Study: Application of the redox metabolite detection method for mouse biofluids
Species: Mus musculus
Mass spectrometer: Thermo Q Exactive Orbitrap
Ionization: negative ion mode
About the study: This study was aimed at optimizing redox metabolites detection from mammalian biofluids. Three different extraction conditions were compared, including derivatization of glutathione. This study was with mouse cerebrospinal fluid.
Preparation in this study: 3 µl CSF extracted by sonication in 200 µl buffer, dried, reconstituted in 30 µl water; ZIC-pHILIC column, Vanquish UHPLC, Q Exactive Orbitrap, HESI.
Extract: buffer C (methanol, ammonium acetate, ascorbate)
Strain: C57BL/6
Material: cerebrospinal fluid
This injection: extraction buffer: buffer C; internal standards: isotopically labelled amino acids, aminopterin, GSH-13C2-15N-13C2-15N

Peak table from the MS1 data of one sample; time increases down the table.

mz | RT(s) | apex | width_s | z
100.990 | 1169 | 5.9e4 | 9 | -
228.947 | 1169 | 3.9e4 | 9 | -
265.148 | 1169 | 2.9e4 | 6 | -
145.979 | 1169 | 2.1e4 | 6 | -
662.773 | 1169 | 2.0e4 | 8 | -
895.373 | 1170 | 1.8e5 | 47 | -
145.984 | 1170 | 8.4e4 | 32 | -
696.774 | 1170 | 6.2e4 | 33 | -
825.397 | 1170 | 5.6e4 | 14 | -
931.361 | 1170 | 4.8e4 | 12 | 3
838.730 | 1170 | 4.8e4 | 33 | -
180.926 | 1170 | 3.3e4 | 6 | -
303.903 | 1170 | 2.3e4 | 9 | -
400.841 | 1171 | 4.0e4 | 30 | -
230.936 | 1172 | 2.2e5 | 33 | -
484.851 | 1172 | 1.1e5 | 33 | -
526.828 | 1172 | 1.0e5 | 30 | -
123.971 | 1172 | 1.0e5 | 35 | -
256.927 | 1172 | 8.3e4 | 30 | -
547.828 | 1172 | 7.5e4 | 25 | -
100.989 | 1172 | 5.7e4 | 11 | -
803.073 | 1172 | 4.7e4 | 24 | -
294.921 | 1172 | 4.4e4 | 27 | -
294.886 | 1172 | 4.1e4 | 14 | -
449.861 | 1172 | 2.7e4 | 21 | -
356.885 | 1172 | 2.3e4 | 11 | -
74.994 | 1172 | 2.0e4 | 6 | -
199.098 | 1172 | 2.0e4 | 12 | -
277.925 | 1173 | 1.6e5 | 29 | -
227.948 | 1173 | 4.7e4 | 22 | -
739.763 | 1173 | 4.5e4 | 38 | -
386.881 | 1173 | 4.4e4 | 15 | -
400.896 | 1173 | 4.2e4 | 29 | -
648.120 | 1173 | 2.2e4 | 6 | -
666.783 | 1174 | 5.7e4 | 20 | -
877.712 | 1175 | 2.5e5 | 50 | 1
368.384 | 1175 | 1.7e5 | 33 | -
983.677 | 1175 | 1.2e5 | 39 | -
633.297 | 1175 | 9.2e4 | 20 | 2
134.986 | 1175 | 6.9e4 | 84 | -
